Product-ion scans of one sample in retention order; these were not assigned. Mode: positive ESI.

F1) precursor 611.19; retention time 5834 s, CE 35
m/z intensidade
356.12 10000
355.07 9951
266.99 2375
268.05 1525
282.02 1043
281.03 796
371.95 628
577.64 620
370.90 608
593.54 572
221.07 523

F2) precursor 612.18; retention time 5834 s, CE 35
m/z intensidade
357.05 10000
355.06 5498
356.06 3640
267.05 1790
268.95 1082
283.16 915
281.08 818
578.73 673
223.12 649
268.00 596
221.10 517
282.09 461
373.04 457
490.88 414
250.67 356
417.19 344
305.26 340

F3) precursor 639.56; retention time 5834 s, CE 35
m/z intensidade
389.16 10000
621.42 6797
406.93 4065
611.68 3835
387.43 3743
371.23 1864
386.75 1404
622.72 1332
369.31 1226
359.05 1068
566.34 995
554.43 952
205.00 855
345.24 844
448.71 808
511.14 742
565.56 670
579.16 668
590.17 640
391.03 615
430.00 594
595.72 592
629.97 566
522.27 562
349.34 556
417.34 544
221.25 536
249.31 510

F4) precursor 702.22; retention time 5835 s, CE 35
m/z intensidade
444.86 10000
684.20 9238
429.06 8296
341.06 7529
370.83 5967
354.96 5059
666.51 3267
491.85 2778
223.05 2661
680.95 2400
685.16 2391
553.31 2107
267.00 2097
503.11 1985
364.95 1921
497.21 1882
433.22 1847
452.03 1805
417.91 1652
519.07 1580
568.27 1573
352.13 1570
225.22 1538
683.07 1527
629.56 1514
236.96 1443
641.32 1335
385.31 1305

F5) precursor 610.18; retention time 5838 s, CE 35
m/z intensidade
355.04 10000
266.98 1931
281.09 814
370.99 490
221.08 483

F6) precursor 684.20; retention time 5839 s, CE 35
m/z intensidade
429.05 10000
340.99 5610
355.12 1670
325.04 693
267.08 510
358.69 462
665.41 316

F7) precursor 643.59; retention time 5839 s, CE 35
m/z intensidade
335.41 10000
336.46 4502
625.35 2939
371.13 729
611.61 544
607.48 473
526.71 473
308.31 450
466.33 423
379.56 391
380.26 355
309.53 341
482.95 329
553.33 313
559.10 311
435.12 306
571.12 303

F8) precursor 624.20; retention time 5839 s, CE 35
m/z intensidade
605.40 10000
606.23 6587
575.33 6094
587.72 5527
341.13 5308
355.15 4810
607.53 3848
425.05 3213
281.15 3057
592.10 3054
593.13 2766
566.10 2460
345.50 2074
522.24 1993
493.18 1948
569.29 1908
532.71 1859
227.09 1792
562.13 1586
419.42 1555
435.55 1531
267.02 1528
563.44 1511
233.19 1471
580.92 1225
421.18 1190
440.95 1188
224.21 1177

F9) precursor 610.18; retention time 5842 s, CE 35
m/z intensidade
355.02 10000
267.07 2208
281.10 1219
221.01 662
370.96 451

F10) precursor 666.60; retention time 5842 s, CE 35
m/z intensidade
648.27 10000
653.83 4509
635.20 3755
649.20 2964
546.41 2927
553.04 2883
387.47 2722
610.43 2632
317.21 2520
346.16 2418
384.18 2369
311.08 2201
621.23 1959
616.68 1846
516.22 1781
573.24 1460
550.89 1368
651.51 1365
569.63 1351
340.39 1322
609.45 1238
634.21 1175
395.27 1161
608.56 1096
649.91 1083
523.36 1078
593.39 1076
607.86 1066

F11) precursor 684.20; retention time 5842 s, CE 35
m/z intensidade
428.98 10000
340.99 6147
355.11 1631
325.00 629
358.73 540
266.94 435
444.89 428
281.05 377
221.06 340

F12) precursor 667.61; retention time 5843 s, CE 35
m/z intensidade
649.24 10000
429.08 9648
650.48 3855
599.90 2678
577.43 2472
439.44 2471
481.57 2198
333.11 2072
537.26 1896
367.23 1853
631.92 1826
621.35 1819
635.43 1781
636.31 1547
586.22 1407
547.37 1207
611.34 1172
661.86 1157
607.22 1135
340.76 1111
345.93 1067
509.55 1066
321.39 1062
573.59 1047
473.55 976
642.90 917
355.05 899
379.53 886

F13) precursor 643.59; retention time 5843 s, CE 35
m/z intensidade
335.39 10000
336.25 2729
625.31 2244
334.73 1482
607.26 756
237.11 688
600.56 640
411.21 582
371.95 570
569.47 531
545.10 468
186.99 456
643.73 445
585.42 444
359.24 426
639.89 424
351.63 418
513.20 393
500.50 370
452.34 363
337.25 359
599.26 355
308.39 345
297.06 343
293.27 332
446.11 323
518.39 322
602.67 322

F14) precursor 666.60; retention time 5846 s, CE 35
m/z intensidade
648.34 10000
649.03 9238
397.28 6167
606.10 5815
373.20 5503
630.41 4814
617.25 4570
608.38 3806
563.24 3296
542.39 3284
590.08 3279
408.95 3271
595.79 2988
649.74 2957
267.10 2817
195.05 2815
445.49 2815
407.10 2756
588.50 2651
609.46 2644
610.53 2639
284.14 2559
357.16 2487
579.49 2473
394.41 2201
324.56 2119
384.89 2104
191.30 2021

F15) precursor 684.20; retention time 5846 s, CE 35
m/z intensidade
429.04 10000
341.00 4919
355.10 2058
324.98 649
266.92 571
358.65 541
251.09 359

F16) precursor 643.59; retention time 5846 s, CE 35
m/z intensidade
335.37 10000
336.40 1813
625.33 1517
308.32 869
265.13 579
607.90 448
626.90 435
643.72 401
372.15 356
583.75 343
594.34 336
333.20 335
513.26 321
446.01 320
337.46 315
225.08 309
371.16 302

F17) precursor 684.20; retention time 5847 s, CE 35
m/z intensidade
429.00 10000
430.02 8896
341.00 6382
342.03 3086
355.00 1981
356.02 1587
325.12 679
326.02 659
358.70 648
221.09 430
207.10 411
250.99 408
267.09 382
667.73 305

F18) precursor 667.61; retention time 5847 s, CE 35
m/z intensidade
649.39 10000
429.06 3550
631.76 2375
551.00 1846
370.87 1731
611.21 1699
481.63 1525
247.15 1470
593.40 1388
475.20 1340
351.31 1339
502.23 1292
592.24 1281
439.36 1225
461.10 1205
638.37 1136
444.95 1012
441.77 1011
279.34 984
574.92 978
341.15 968
355.17 957
415.27 928
583.01 891
305.32 887
604.59 855
605.81 826
463.64 766

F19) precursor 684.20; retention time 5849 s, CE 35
m/z intensidade
428.99 10000
430.06 7642
341.00 5083
341.97 2949
355.04 2085
356.12 1084
358.75 737
325.04 593
266.91 482
251.08 432
221.09 385
667.20 382

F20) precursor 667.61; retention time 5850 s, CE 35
m/z intensidade
649.56 10000
429.11 2988
340.98 2378
454.85 2134
407.14 1802
186.97 1678
531.23 1459
650.35 1326
631.25 1230
553.77 1111
361.40 1068
465.80 1067
360.52 1013
639.62 978
582.72 963
355.20 912
299.45 870
621.05 870
604.35 816
322.42 812
333.55 804
285.25 795
625.54 782
653.61 782
612.56 760
551.41 720
237.14 695
401.09 612

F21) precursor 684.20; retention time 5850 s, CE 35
m/z intensidade
431.06 10000
428.97 8320
430.03 6660
343.04 4983
340.99 4395
342.05 3389
356.07 2211
354.98 1959
358.74 1216
359.73 1056
357.10 914
266.91 729
626.41 702
327.12 698
250.97 446
268.97 440
324.98 430
281.11 426
446.88 425
283.14 416
221.18 413
667.62 393
206.96 380
326.13 370
668.66 345
625.54 329
618.24 306
639.56 306

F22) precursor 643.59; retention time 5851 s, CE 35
m/z intensidade
459.26 10000
336.41 6050
626.39 3540
627.31 3538
335.32 3408
371.21 1604
415.22 1489
337.54 1460
602.97 1050
559.19 930
613.20 862
441.60 756
577.23 732
221.12 702
563.30 587
357.22 580
323.28 575
311.14 572
404.81 559
207.09 532
389.39 510
454.20 470
416.09 463
327.28 450
391.10 420
241.03 415
537.35 404
418.96 404

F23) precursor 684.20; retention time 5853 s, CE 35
m/z intensidade
429.97 10000
428.96 9844
341.02 6465
342.07 3918
355.09 2168
356.13 1611
358.52 905
324.99 900
281.14 614
221.04 540
267.00 535
251.00 522
666.76 441
359.43 385
222.82 384
207.00 317

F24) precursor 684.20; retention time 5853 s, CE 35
m/z intensidade
431.05 10000
429.97 7368
428.96 6724
340.95 5503
343.05 3882
342.00 3135
355.09 1835
357.08 1791
356.09 1505
327.07 983
250.90 626
220.88 625
360.73 570
267.03 567
359.15 564
667.78 563
324.94 543
445.25 541
626.39 531
668.74 445
268.02 384
283.11 381
358.18 335

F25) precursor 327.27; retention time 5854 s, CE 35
m/z intensidade
310.14 10000
282.21 663
214.11 593
250.19 511
292.21 494
228.16 391

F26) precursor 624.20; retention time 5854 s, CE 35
m/z intensidade
355.12 10000
605.57 6831
606.27 5356
588.20 4910
607.29 4539
592.60 2312
563.03 1993
574.72 1929
565.49 1893
281.17 1829
303.22 1445
529.23 1443
365.33 1407
349.52 1385
267.00 1315
426.24 1295
263.12 1294
255.35 1268
387.40 1200
521.17 1190
556.40 1174
537.39 1008
539.37 992
515.68 972
213.10 905
342.49 897
291.47 870
340.35 870

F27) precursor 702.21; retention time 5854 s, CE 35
m/z intensidade
430.03 10000
685.48 8555
684.64 8525
667.64 6221
518.96 5942
666.57 5654
657.37 3799
355.06 3787
325.03 3572
639.25 3416
372.02 3267
446.01 3264
641.57 3240
268.04 3157
445.05 3013
282.11 2844
629.40 2808
298.07 2722
371.00 2664
322.94 2412
435.15 2201
393.24 2175
359.48 2135
560.62 2134
297.00 1996
665.53 1833
429.16 1818
366.91 1733

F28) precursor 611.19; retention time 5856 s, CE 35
m/z intensidade
356.04 10000
355.00 7144
266.93 2368
267.99 1852
281.15 1002
282.11 905
221.04 748
577.97 608
372.05 394
370.93 367

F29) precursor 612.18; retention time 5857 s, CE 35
m/z intensidade
357.12 10000
355.04 6460
356.08 5962
269.08 1713
266.96 1569
283.10 1163
268.05 884
221.04 800
372.93 769
281.05 706
578.74 604
594.36 407
593.49 386
284.94 363
281.96 359
371.01 337
223.06 333

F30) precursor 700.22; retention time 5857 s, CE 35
m/z intensidade
429.07 10000
666.54 6050
683.03 5503
444.54 5396
445.24 5171
685.57 4338
602.62 3230
683.72 3179
370.87 2891
340.89 2861
355.01 2776
665.66 2698
267.06 2532
668.16 2279
643.62 1982
281.22 1584
207.01 1392
558.40 1288
420.82 1164
684.49 1160
657.00 1127
311.07 1126
534.96 1082
543.05 1029
423.31 983
561.41 921
511.89 892
466.93 881

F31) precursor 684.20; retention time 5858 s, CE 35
m/z intensidade
431.11 10000
428.99 6899
429.99 5894
341.05 5796
343.12 4600
342.11 3164
355.13 1659
357.01 1326
356.27 1124
325.01 815
327.05 743
667.34 700
266.96 635
668.38 612
360.70 559
281.16 460
269.05 447
326.29 438
359.69 435
222.08 428
206.83 422
373.02 323
627.70 313

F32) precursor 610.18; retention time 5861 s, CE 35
m/z intensidade
356.02 10000
355.05 8462
266.97 2142
267.97 1586
280.98 962
282.03 875
577.84 548
372.01 540
221.05 518
370.98 364
222.08 355
284.87 314

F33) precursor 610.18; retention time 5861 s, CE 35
m/z intensidade
357.08 10000
354.97 6582
356.00 5435
266.86 1764
269.03 1271
283.14 1257
373.03 917
267.91 853
281.11 749
282.06 609
578.86 533
593.47 533
221.11 517
370.99 388
223.03 361
594.29 342

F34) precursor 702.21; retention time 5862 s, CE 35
m/z intensidade
429.04 10000
444.92 7622
683.43 5029
666.59 3972
684.28 3450
355.20 2837
297.20 2527
685.33 2494
370.70 2413
447.12 2306
614.83 1527
222.88 1506
371.33 1355
660.93 1326
642.64 1266
495.17 1263
518.65 1255
207.10 1147
575.37 1089
341.15 1081
641.42 1051
574.46 1050
648.50 1026
472.93 959
503.29 953
429.70 927
623.99 923
453.32 916

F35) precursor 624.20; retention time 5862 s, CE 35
m/z intensidade
605.42 10000
355.13 6538
578.24 4983
591.82 3672
582.07 3596
535.82 2329
606.43 2114
415.46 1879
579.90 1506
267.03 1409
564.35 1381
588.92 1263
432.61 1197
593.26 1194
376.38 1050
251.20 1049
588.17 1016
395.32 1013
339.08 939
221.39 924
327.57 921
383.53 914
269.17 886
451.32 847
426.98 839
278.75 779
437.33 770
215.13 760

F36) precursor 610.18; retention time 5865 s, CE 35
m/z intensidade
355.00 10000
267.01 2089
281.10 1008
221.05 544
370.89 413

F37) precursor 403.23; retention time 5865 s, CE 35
m/z intensidade
328.95 10000
272.94 1207
360.92 914
268.89 815
152.97 385
212.92 319

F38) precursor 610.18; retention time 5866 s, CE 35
m/z intensidade
356.11 10000
355.08 8784
266.96 2090
268.04 1029
280.98 857
282.04 837
221.04 556
371.96 537
370.95 495
578.03 325
222.03 322

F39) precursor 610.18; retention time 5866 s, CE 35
m/z intensidade
357.02 10000
355.04 5864
356.03 4778
267.05 2023
269.08 1399
268.10 866
281.03 853
282.16 825
283.09 801
221.05 772
372.92 455
578.94 426
417.15 351
371.00 349
305.42 324
286.99 313

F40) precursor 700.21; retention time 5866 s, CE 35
m/z intensidade
429.01 10000
683.37 8418
444.99 8184
666.34 7759
684.57 3115
685.46 2705
370.99 1980
355.03 1960
267.08 1938
431.18 1771
340.97 1538
653.12 1499
281.09 1466
547.81 1415
666.99 1396
296.93 1098
251.31 969
643.83 928
503.39 898
299.22 870
345.38 870
324.99 854
207.04 841
629.60 837
615.50 788
469.00 734
323.66 690
442.55 681

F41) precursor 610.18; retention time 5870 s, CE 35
m/z intensidade
355.08 10000
266.97 1985
280.99 875
370.92 561
221.10 554

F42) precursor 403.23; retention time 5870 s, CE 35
m/z intensidade
328.87 10000
272.93 1229
360.99 1210
268.78 493
152.95 399
385.31 356
212.92 311

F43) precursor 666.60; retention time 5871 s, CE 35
m/z intensidade
576.61 10000
635.36 7979
610.24 7959
599.57 6416
519.63 5991
274.51 4553
630.20 4285
596.93 3201
309.30 3196
649.57 3101
621.30 2983
254.56 2812
625.72 2632
617.51 2467
437.45 2294
634.68 2059
512.41 1989
594.38 1863
192.25 1821
487.01 1803
411.44 1801
485.55 1790
416.28 1732
384.22 1649
540.98 1595
571.44 1583
521.43 1512
508.55 1465

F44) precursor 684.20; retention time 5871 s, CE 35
m/z intensidade
429.04 10000
341.01 5400
355.14 1830
324.99 1126
267.01 466
358.86 437
281.14 412
221.05 401
665.51 306

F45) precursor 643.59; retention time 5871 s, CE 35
m/z intensidade
335.33 10000
336.34 2341
625.06 627
371.15 546
337.22 314
372.14 303

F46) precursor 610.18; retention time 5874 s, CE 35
m/z intensidade
355.04 10000
267.06 1948
281.03 1075
221.08 501
371.06 412

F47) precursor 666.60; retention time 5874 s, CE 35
m/z intensidade
648.36 10000
617.32 8193
630.07 7222
631.36 5449
649.32 4453
414.13 4419
635.12 4050
625.78 3677
355.11 3401
470.21 3223
603.55 2761
451.05 2646
517.98 2583
271.05 2566
576.39 2507
301.17 2455
506.53 2379
398.02 2321
321.09 2300
575.57 2289
379.35 2252
503.98 2250
357.29 2186
217.27 2134
599.42 2073
643.68 2014
553.64 1996
436.44 1925

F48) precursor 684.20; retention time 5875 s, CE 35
m/z intensidade
429.05 10000
341.06 4883
355.13 2037
325.02 752
267.06 551

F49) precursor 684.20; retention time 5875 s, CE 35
m/z intensidade
428.97 10000
429.99 7856
340.98 5610
342.01 2966
355.13 2494
356.02 766
251.05 619
266.89 496
326.11 440
325.07 435
358.82 396
401.30 357
445.94 330
221.04 316

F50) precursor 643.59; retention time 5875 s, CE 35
m/z intensidade
335.35 10000
336.30 4077
625.54 2030
371.13 1801
337.44 1359
594.37 945
371.93 645
309.27 578
607.37 559
339.04 545
598.44 534
253.43 504
333.36 462
458.37 433
643.70 414
576.24 387
626.36 379
453.40 344
353.41 331
299.04 323
191.06 315
567.62 307

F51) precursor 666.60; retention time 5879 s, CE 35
m/z intensidade
648.58 10000
553.37 4272
577.37 4067
631.27 3767
620.10 3584
635.26 3396
603.70 3142
355.86 3010
617.47 2817
373.74 2487
357.86 2277
320.10 2227
567.07 2092
235.44 1952
632.54 1895
240.96 1799
581.42 1790
599.52 1647
286.14 1611
642.67 1542
595.67 1495
483.22 1460
352.60 1348
319.23 1304
610.27 1294
628.38 1294
576.72 1261
293.21 1259

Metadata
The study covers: Daucus carota, Capsicum annuum, Malus pumila, Brassica oleracea var. italica
MS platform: LTQ-FT (Thermo Fisher Scientific)
Sample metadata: isolate: KDRI2022_SE62_KP012; organism: Allium cepa; tissue: peeled bulb
Data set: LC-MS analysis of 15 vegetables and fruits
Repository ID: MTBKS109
